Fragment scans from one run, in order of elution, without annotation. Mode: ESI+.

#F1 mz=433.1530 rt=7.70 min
mass/charge	Rel. Int.
223.130	9
279.091	11
321.000	45
323.017	22
335.294	30
375.225	27
377.176	38
414.362	10
415.440	100
416.346	11

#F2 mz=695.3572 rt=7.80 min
mass/charge	Rel. Int.
543.371	34
544.396	39
552.404	100
592.356	30
621.351	38
656.575	33
659.217	86
664.487	30
677.612	84
686.652	36

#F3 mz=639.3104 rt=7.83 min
mass/charge	Rel. Int.
338.027	3
393.087	5
394.089	8
395.092	7
526.183	15
527.187	30
582.246	21
583.249	100
639.312	17

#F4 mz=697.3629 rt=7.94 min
mass/charge	Rel. Int.
615.305	5
637.310	100
638.354	26
639.503	9
659.323	46
660.357	13
679.567	20
680.533	10
688.279	9
688.907	7

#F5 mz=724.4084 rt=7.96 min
mass/charge	Rel. Int.
637.462	51
639.435	14
642.291	22
663.483	26
664.542	18
665.559	23
690.435	21
705.778	16
706.540	68
707.414	100

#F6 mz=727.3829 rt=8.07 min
mass/charge	Rel. Int.
128.954	94
325.212	10
349.211	12
369.183	31
425.159	41
557.207	23
613.269	75
645.418	9
669.331	100
727.381	11

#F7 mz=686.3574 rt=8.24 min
mass/charge	Rel. Int.
325.114	44
326.286	21
385.293	13
431.095	12
601.338	17
626.508	17
627.633	19
628.503	62
668.401	15
669.392	100

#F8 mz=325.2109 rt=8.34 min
mass/charge	Rel. Int.
161.069	4
195.133	4
199.199	5
210.258	19
265.229	17
267.146	4
271.276	8
293.282	5
305.973	4
307.379	100

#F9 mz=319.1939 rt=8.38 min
mass/charge	Rel. Int.
89.091	18
108.996	25
151.134	50
233.846	34
236.870	19
259.127	41
260.134	25
276.019	18
301.270	100
302.225	33

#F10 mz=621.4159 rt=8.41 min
mass/charge	Rel. Int.
128.954	11
184.074	4
268.894	2
282.982	1
341.960	1
365.929	1
473.330	1
516.470	1
616.062	1
621.416	100

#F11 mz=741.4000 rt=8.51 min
mass/charge	Rel. Int.
128.954	9
219.175	5
309.278	8
310.282	10
369.182	34
571.219	9
599.253	10
627.284	60
655.317	6
683.347	100

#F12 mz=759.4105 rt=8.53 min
mass/charge	Rel. Int.
128.954	5
184.073	55
189.032	3
241.062	8
245.094	15
283.263	16
284.267	5
371.200	4
401.209	100
701.354	11

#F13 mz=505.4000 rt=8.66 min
mass/charge	Rel. Int.
198.954	11
389.407	10
393.075	11
445.412	10
447.297	100
451.459	13
459.434	8
469.479	44
487.448	89
496.873	21

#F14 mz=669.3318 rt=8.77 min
mass/charge	Rel. Int.
181.026	18
245.094	8
283.110	12
313.120	31
339.172	4
369.183	100
383.198	3
557.207	55
613.269	100
669.332	45

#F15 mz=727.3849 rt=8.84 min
mass/charge	Rel. Int.
305.038	19
642.498	55
643.307	26
645.379	100
667.383	31
668.867	49
669.478	65
683.471	32
709.437	56
710.327	34

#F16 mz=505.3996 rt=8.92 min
mass/charge	Rel. Int.
371.272	12
393.009	16
445.478	8
447.107	47
451.372	9
462.225	18
469.496	77
487.436	100
488.371	7
496.935	35

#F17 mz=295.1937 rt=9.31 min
mass/charge	Rel. Int.
180.219	12
195.180	14
221.197	81
237.207	10
239.214	46
259.263	14
263.302	11
267.066	8
277.129	100
278.239	18

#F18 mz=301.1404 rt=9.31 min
mass/charge	Rel. Int.
245.079	1
301.142	100

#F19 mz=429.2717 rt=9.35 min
mass/charge	Rel. Int.
114.934	6
117.151	4
131.939	9
156.088	9
173.045	100
318.968	14
341.062	16
369.274	9
371.204	42
411.402	5

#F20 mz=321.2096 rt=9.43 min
mass/charge	Rel. Int.
167.038	15
195.101	13
233.060	15
261.227	24
263.319	11
275.244	12
278.345	12
291.357	20
303.323	100
304.262	44

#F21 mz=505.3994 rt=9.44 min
mass/charge	Rel. Int.
120.966	4
133.086	6
136.921	5
327.227	9
342.308	10
444.257	13
461.265	12
462.267	100
469.402	12
487.416	6

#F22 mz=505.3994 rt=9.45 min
mass/charge	Rel. Int.
327.261	25
389.216	13
444.271	78
445.238	15
447.230	41
462.314	76
469.379	62
487.336	100
496.792	15
497.418	12

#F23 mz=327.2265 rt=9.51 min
mass/charge	Rel. Int.
89.083	29
133.001	34
177.110	29
221.120	14
250.953	79
253.273	20
267.263	14
281.197	14
308.274	20
309.139	100

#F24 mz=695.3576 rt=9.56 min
mass/charge	Rel. Int.
413.250	35
457.316	31
512.352	8
533.269	10
621.361	18
635.379	19
636.549	10
637.340	17
659.418	100
677.297	49

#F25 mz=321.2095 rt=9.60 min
mass/charge	Rel. Int.
149.115	13
151.189	9
191.240	14
195.219	15
209.188	13
263.087	33
264.245	17
279.313	9
303.238	100
304.280	35

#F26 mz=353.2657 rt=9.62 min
mass/charge	Rel. Int.
125.102	12
151.049	15
209.112	13
233.924	23
247.259	13
251.278	21
295.291	32
307.374	32
335.355	100
336.343	32

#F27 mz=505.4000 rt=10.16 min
mass/charge	Rel. Int.
372.451	5
444.765	6
445.543	5
447.363	11
461.302	5
461.957	4
469.470	15
487.400	27
488.465	5
496.977	100

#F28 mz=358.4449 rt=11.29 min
mass/charge	Rel. Int.
154.177	23
230.170	24
263.260	21
298.178	22
299.213	65
300.196	89
323.233	38
326.316	100
340.279	94
341.177	74

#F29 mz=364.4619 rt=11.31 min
mass/charge	Rel. Int.
131.091	13
179.195	14
247.183	27
248.298	23
272.175	13
279.120	32
321.092	13
341.709	20
346.258	100
347.220	34

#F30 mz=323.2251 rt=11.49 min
mass/charge	Rel. Int.
151.112	13
168.001	14
207.235	16
212.917	19
238.151	15
263.040	23
287.173	26
304.287	11
305.286	100
306.212	32

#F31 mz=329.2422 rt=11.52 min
mass/charge	Rel. Int.
205.216	13
211.186	13
229.177	11
251.046	33
253.003	66
268.270	27
271.055	36
311.239	100
312.361	22
320.303	17

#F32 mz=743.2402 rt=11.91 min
mass/charge	Rel. Int.
658.083	40
659.088	33
661.064	76
683.300	100
684.845	55
685.756	28
699.158	64
724.818	45
725.567	27
726.619	28

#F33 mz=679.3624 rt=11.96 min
mass/charge	Rel. Int.
323.155	23
543.242	17
577.390	22
595.185	28
596.738	19
618.698	50
621.474	27
629.551	18
661.486	45
662.472	100

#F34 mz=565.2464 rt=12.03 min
mass/charge	Rel. Int.
215.136	4
241.153	4
271.167	11
279.054	7
335.133	18
453.076	7
509.147	100

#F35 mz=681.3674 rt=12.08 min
mass/charge	Rel. Int.
262.297	27
500.575	22
501.568	9
599.177	12
620.817	10
621.481	49
622.351	100
623.281	16
663.483	9
672.950	40

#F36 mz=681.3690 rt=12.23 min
mass/charge	Rel. Int.
262.295	39
500.599	70
546.758	26
597.129	28
599.300	29
622.393	28
623.370	25
664.511	45
667.788	23
673.227	100

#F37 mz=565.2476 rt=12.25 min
mass/charge	Rel. Int.
215.154	7
271.218	8
279.116	8
335.184	19
453.198	8
505.428	6
507.175	4
509.162	100
547.715	12
548.454	7

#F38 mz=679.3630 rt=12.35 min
mass/charge	Rel. Int.
594.165	14
597.174	14
617.634	7
619.488	19
621.111	12
621.721	8
657.305	10
661.441	57
662.546	100
664.272	9

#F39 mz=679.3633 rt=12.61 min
mass/charge	Rel. Int.
535.188	8
594.070	9
594.974	8
597.292	14
622.083	6
635.385	8
647.383	6
660.647	10
661.490	26
662.406	100

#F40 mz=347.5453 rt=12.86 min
mass/charge	Rel. Int.
290.241	3
291.122	100
292.212	6
330.257	4

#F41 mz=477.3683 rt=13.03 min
mass/charge	Rel. Int.
128.900	61
373.400	19
392.991	48
417.165	52
419.141	96
435.390	38
441.340	19
459.457	100
460.398	79
469.058	21

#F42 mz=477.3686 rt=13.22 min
mass/charge	Rel. Int.
128.953	100
164.921	21
301.210	11
357.147	40

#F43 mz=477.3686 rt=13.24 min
mass/charge	Rel. Int.
301.275	46
343.182	32
357.231	41
392.971	64
418.442	74
419.316	51
420.123	37
421.264	40
459.236	55
460.351	100

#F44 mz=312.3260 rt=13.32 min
mass/charge	Rel. Int.
164.178	14
168.120	14
173.138	8
227.064	32
250.219	13
255.049	10
257.311	31
267.229	15
294.292	100
295.313	44

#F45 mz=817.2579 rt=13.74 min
mass/charge	Rel. Int.
219.127	9
341.264	10
364.228	7
496.450	13
576.272	31
732.322	9
735.115	7
744.736	6
799.669	100
800.749	57

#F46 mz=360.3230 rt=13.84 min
mass/charge	Rel. Int.
261.052	30
272.326	43
275.119	31
300.182	37
317.283	24
318.194	42
342.343	81
343.143	100
344.137	30
351.213	36

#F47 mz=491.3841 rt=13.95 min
mass/charge	Rel. Int.
179.083	10
406.054	11
406.935	9
431.082	13
432.728	9
433.348	18
447.073	8
472.946	10
482.841	100
483.529	47

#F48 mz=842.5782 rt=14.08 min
mass/charge	Rel. Int.
723.525	37
729.543	40
757.525	100
760.615	45
761.254	26
783.809	67
785.012	33
798.728	61
811.168	44
834.185	38

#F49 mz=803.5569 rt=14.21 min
mass/charge	Rel. Int.
203.143	7
204.127	4
219.148	100
220.174	78
221.159	19
729.742	4
730.582	7
785.842	15
786.588	30

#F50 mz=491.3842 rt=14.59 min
mass/charge	Rel. Int.
131.011	8
371.266	8
409.214	47
431.344	13
433.268	16
447.182	12
473.252	26
474.126	9
482.786	100
483.419	38

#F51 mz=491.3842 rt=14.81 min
mass/charge	Rel. Int.
239.162	5
319.267	7
371.143	13
407.257	6
409.241	7
433.225	13
456.473	7
464.452	6
482.889	100
483.505	53

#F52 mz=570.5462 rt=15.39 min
mass/charge	Rel. Int.
123.047	5
135.030	9
149.089	6
225.173	39
272.243	100
273.316	5
328.232	15
496.524	8
553.521	6
570.545	94

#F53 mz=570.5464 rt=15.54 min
mass/charge	Rel. Int.
123.084	6
135.086	11
149.099	7
225.236	46
254.309	21
271.331	9
272.311	100
328.335	16
496.560	13
514.375	10

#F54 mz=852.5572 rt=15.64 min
mass/charge	Rel. Int.
282.957	100
570.573	35
592.510	37
610.556	7

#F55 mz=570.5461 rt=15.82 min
mass/charge	Rel. Int.
123.038	5
135.052	9
149.087	6
225.141	41
254.229	18
271.254	6
272.248	90
328.372	14
496.518	10
570.547	100

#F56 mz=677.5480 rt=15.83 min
mass/charge	Rel. Int.
184.073	100
185.077	28
186.078	13

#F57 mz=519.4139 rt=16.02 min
mass/charge	Rel. Int.
265.163	16
280.329	17
384.376	22
392.413	57
421.701	17
445.224	26
493.521	17
501.593	100
502.397	28
510.989	23

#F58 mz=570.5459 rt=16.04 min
mass/charge	Rel. Int.
121.070	5
123.072	5
135.095	10
137.126	6
149.085	6
225.207	46
254.317	19
272.338	100
328.348	15
496.589	13

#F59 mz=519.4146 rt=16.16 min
mass/charge	Rel. Int.
239.247	19
262.320	98
263.278	100
280.317	32
392.857	77
461.391	53
477.167	18
488.246	22
510.383	32
513.677	25

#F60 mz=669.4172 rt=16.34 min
mass/charge	Rel. Int.
369.169	10
469.341	14
473.274	10
584.185	26
586.935	31
609.194	47
611.428	100
625.507	28
626.644	32
635.142	11

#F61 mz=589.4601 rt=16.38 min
mass/charge	Rel. Int.
178.001	4
250.233	4
319.308	6
429.299	3
469.490	5
504.264	5
507.063	11
531.386	100
571.588	14

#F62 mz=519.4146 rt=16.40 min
mass/charge	Rel. Int.
262.326	16
281.249	20
368.941	13
392.450	24
437.146	12
460.155	27
461.285	15
501.365	100
510.560	26
511.366	25

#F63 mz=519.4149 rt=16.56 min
mass/charge	Rel. Int.
280.271	11
385.274	9
392.931	15
437.178	10
443.533	8
461.214	12
477.362	16
500.535	19
501.441	100
511.290	11

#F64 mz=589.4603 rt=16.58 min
mass/charge	Rel. Int.
179.174	4
432.095	4
469.295	13
504.301	7
507.016	12
529.249	20
531.344	100
545.245	6
571.577	9
572.578	9

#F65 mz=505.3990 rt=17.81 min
mass/charge	Rel. Int.
393.187	4
487.557	11
488.566	4
496.818	100
497.439	27

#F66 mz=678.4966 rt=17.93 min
mass/charge	Rel. Int.
109.101	4
184.073	11
209.190	4
210.193	4
407.157	4
535.473	12
536.475	14
537.478	100

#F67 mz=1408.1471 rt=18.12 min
mass/charge	Rel. Int.
686.673	4
703.774	87
704.639	100
705.590	19
717.659	3
718.682	4
886.820	48
887.736	69
888.659	19
889.651	4

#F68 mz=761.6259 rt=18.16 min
mass/charge	Rel. Int.
184.044	100
523.097	57
578.364	44
621.661	29
702.606	30
703.488	36
719.435	80
726.609	25
743.477	32
744.419	27

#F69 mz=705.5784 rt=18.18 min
mass/charge	Rel. Int.
184.074	100
185.077	26
186.078	10

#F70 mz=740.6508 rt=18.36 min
mass/charge	Rel. Int.
184.043	100
185.013	27
186.037	10
599.626	4
710.544	19
711.172	13
721.752	3
722.676	11

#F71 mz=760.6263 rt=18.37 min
mass/charge	Rel. Int.
146.982	13
184.074	3
577.564	100
578.567	23
701.556	51
702.560	13
760.630	4

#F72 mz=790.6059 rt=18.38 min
mass/charge	Rel. Int.
184.073	100
262.253	13
264.268	12

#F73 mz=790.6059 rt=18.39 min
mass/charge	Rel. Int.
184.062	22
262.231	5
264.241	5
610.653	24
612.756	3
628.670	8
649.666	11
731.637	5
732.631	100
760.805	3

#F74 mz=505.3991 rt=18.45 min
mass/charge	Rel. Int.
281.078	10
282.073	6
283.085	14
299.155	3
300.025	3
416.972	11
487.568	7
496.105	4
497.087	100

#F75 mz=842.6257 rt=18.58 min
mass/charge	Rel. Int.
146.982	16
184.074	100
313.274	7
478.331	11
526.330	14
599.504	9
621.483	34
745.476	8
761.442	9
820.511	13

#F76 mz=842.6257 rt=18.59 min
mass/charge	Rel. Int.
183.975	8
605.607	9
782.877	9
783.744	12
784.601	53
804.579	100
805.609	26

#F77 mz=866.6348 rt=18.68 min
mass/charge	Rel. Int.
478.455	9
683.523	5
781.640	16
806.720	11
807.672	6
808.692	100
820.757	11
831.125	3

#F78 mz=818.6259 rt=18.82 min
mass/charge	Rel. Int.
184.081	84
759.620	13
760.647	100
780.642	51
781.743	11
801.592	6

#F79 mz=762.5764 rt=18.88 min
mass/charge	Rel. Int.
125.000	4
184.073	100
185.077	39
186.078	40
187.081	8

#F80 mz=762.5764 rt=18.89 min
mass/charge	Rel. Int.
184.020	100
185.024	44
186.012	36
186.999	7

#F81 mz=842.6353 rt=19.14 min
mass/charge	Rel. Int.
146.982	51
184.073	88
195.068	4
265.299	4
537.078	4
613.436	4
637.520	19
659.501	100
660.081	5
732.377	4

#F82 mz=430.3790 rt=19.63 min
mass/charge	Rel. Int.
136.074	6
163.197	7
164.099	69
165.096	100
166.067	11
205.144	74
219.188	6
387.357	21
401.383	8
411.419	8

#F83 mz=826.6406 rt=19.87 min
mass/charge	Rel. Int.
464.485	15
643.695	9
741.790	14
766.744	27
767.602	100
768.671	83
791.679	7
796.885	11
813.710	9
816.893	9

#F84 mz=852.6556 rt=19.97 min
mass/charge	Rel. Int.
464.490	23
490.467	19
735.590	44
767.659	18
770.740	14
792.922	27
793.720	91
794.795	100
816.713	15
832.741	11

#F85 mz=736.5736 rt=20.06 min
mass/charge	Rel. Int.
184.073	100
185.077	25
186.078	10

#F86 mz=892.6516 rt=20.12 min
mass/charge	Rel. Int.
490.404	5
550.697	6
756.653	4
760.658	6
761.756	30
833.672	16
834.697	100
874.826	30

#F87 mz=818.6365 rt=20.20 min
mass/charge	Rel. Int.
184.009	17
758.807	6
759.606	18
760.639	100

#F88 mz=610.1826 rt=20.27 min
mass/charge	Rel. Int.
149.045	21
221.085	41
239.095	12
267.000	19
281.051	26
285.010	34
299.062	18
355.070	100
400.985	21
415.037	10

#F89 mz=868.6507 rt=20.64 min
mass/charge	Rel. Int.
502.438	5
685.720	4
808.607	23
809.596	39
810.632	100

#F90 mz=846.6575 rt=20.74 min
mass/charge	Rel. Int.
184.066	58
787.541	14
788.811	61
808.711	100
809.676	23

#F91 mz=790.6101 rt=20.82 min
mass/charge	Rel. Int.
184.074	100
185.077	39
186.078	37
187.081	7
649.517	4

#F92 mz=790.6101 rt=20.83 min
mass/charge	Rel. Int.
184.083	100
185.065	37
186.057	29
187.050	5
649.598	8
747.547	8

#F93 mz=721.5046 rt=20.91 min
mass/charge	Rel. Int.
133.086	6
184.073	100
185.077	15
280.301	13
281.305	7
291.230	4
495.268	9
551.330	11
607.391	8
619.315	4

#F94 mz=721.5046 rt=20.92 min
mass/charge	Rel. Int.
184.061	100
280.261	42
580.538	23
581.645	16
596.534	16
597.507	32
598.539	21
663.487	93
704.721	16
705.484	45

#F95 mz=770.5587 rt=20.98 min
mass/charge	Rel. Int.
146.982	99
184.073	100
185.077	4
341.305	4
342.309	4
565.519	54
587.501	60
628.534	4
629.542	9
711.493	25

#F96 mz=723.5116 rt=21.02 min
mass/charge	Rel. Int.
184.054	20
186.116	14
577.550	11
598.641	42
599.518	98
625.489	100
663.477	10
664.411	31
705.490	47
706.522	29

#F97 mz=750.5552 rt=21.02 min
mass/charge	Rel. Int.
146.982	30
184.073	100
185.077	23
186.078	9
604.537	9
626.520	17

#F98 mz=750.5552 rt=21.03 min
mass/charge	Rel. Int.
184.038	100
185.046	24
186.043	5
364.240	10
390.317	15
625.582	77
626.575	98
663.482	11
706.530	9
707.550	14

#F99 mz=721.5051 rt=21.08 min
mass/charge	Rel. Int.
184.017	100
185.014	30
186.021	16
479.312	5
480.365	5

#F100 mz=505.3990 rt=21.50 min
mass/charge	Rel. Int.
447.317	6
488.439	3
496.978	100

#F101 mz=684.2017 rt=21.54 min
mass/charge	Rel. Int.
149.045	30
221.085	46
225.043	28
281.051	19
285.010	19
341.018	100
355.070	61
359.029	74
400.985	18
429.089	30

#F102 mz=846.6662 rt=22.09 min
mass/charge	Rel. Int.
104.073	3
146.982	22
180.867	3
184.073	100
317.901	3
394.085	4
591.296	4
641.584	11
663.566	19
787.559	34

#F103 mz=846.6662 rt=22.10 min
mass/charge	Rel. Int.
184.144	5
663.667	4
786.890	7
787.658	100
788.662	32
807.803	4
816.078	5
816.959	8
833.767	4

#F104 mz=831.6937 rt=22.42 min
mass/charge	Rel. Int.
184.073	100

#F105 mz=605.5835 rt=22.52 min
mass/charge	Rel. Int.
95.086	5
109.101	4
121.102	5
135.117	4
225.223	4
272.296	5
299.258	95
346.334	100
570.547	44

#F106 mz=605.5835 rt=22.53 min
mass/charge	Rel. Int.
299.257	76
300.298	4
345.403	5
346.363	68
569.690	7
570.593	90
588.572	100

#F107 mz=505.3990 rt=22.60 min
mass/charge	Rel. Int.
370.947	6
419.503	4
486.573	3
487.469	8
488.466	5
496.810	100
497.414	36

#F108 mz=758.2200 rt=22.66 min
mass/charge	Rel. Int.
149.045	62
184.074	91
221.085	51
225.043	28
281.051	100
299.062	70
341.018	73
355.070	42
359.029	51
415.037	51

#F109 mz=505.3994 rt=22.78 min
mass/charge	Rel. Int.
99.946	28
106.847	29
133.085	100
152.988	27
171.843	24
243.881	31
252.279	28
322.139	32
424.048	32
484.120	29

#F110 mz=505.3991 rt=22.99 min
mass/charge	Rel. Int.
426.832	4
447.274	5
487.581	13
496.906	100
497.530	51

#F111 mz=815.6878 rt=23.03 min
mass/charge	Rel. Int.
184.028	100
185.021	23
186.037	6
796.693	11
797.722	15

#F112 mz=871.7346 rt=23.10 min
mass/charge	Rel. Int.
574.564	6
633.417	12
686.653	9
688.594	100
689.456	9
766.818	7
812.529	90
813.602	37
853.780	13
854.832	7

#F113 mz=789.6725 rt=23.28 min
mass/charge	Rel. Int.
184.042	100
185.029	22
186.017	5
770.711	8
771.717	11

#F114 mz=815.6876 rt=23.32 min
mass/charge	Rel. Int.
184.098	100
185.086	23
186.074	8
797.787	23

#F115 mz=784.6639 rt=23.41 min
mass/charge	Rel. Int.
184.073	100
264.269	19
363.289	17
364.293	25
365.296	14
420.324	3

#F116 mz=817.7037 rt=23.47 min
mass/charge	Rel. Int.
184.017	100
184.989	28
185.981	11
799.707	12

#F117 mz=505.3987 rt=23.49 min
mass/charge	Rel. Int.
486.519	4
487.427	12
496.788	100
497.419	45

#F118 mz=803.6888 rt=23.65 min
mass/charge	Rel. Int.
184.055	100
184.998	18
784.702	16
785.722	7

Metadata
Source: Homo sapiens
Instrument: LTQ Velos ETD
Study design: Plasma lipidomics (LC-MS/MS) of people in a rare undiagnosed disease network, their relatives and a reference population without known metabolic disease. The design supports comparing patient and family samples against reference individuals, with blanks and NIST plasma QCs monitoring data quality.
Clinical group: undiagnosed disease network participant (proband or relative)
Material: blood plasma
Method: LC-MS/MS lipidomics positive mode
Dataset: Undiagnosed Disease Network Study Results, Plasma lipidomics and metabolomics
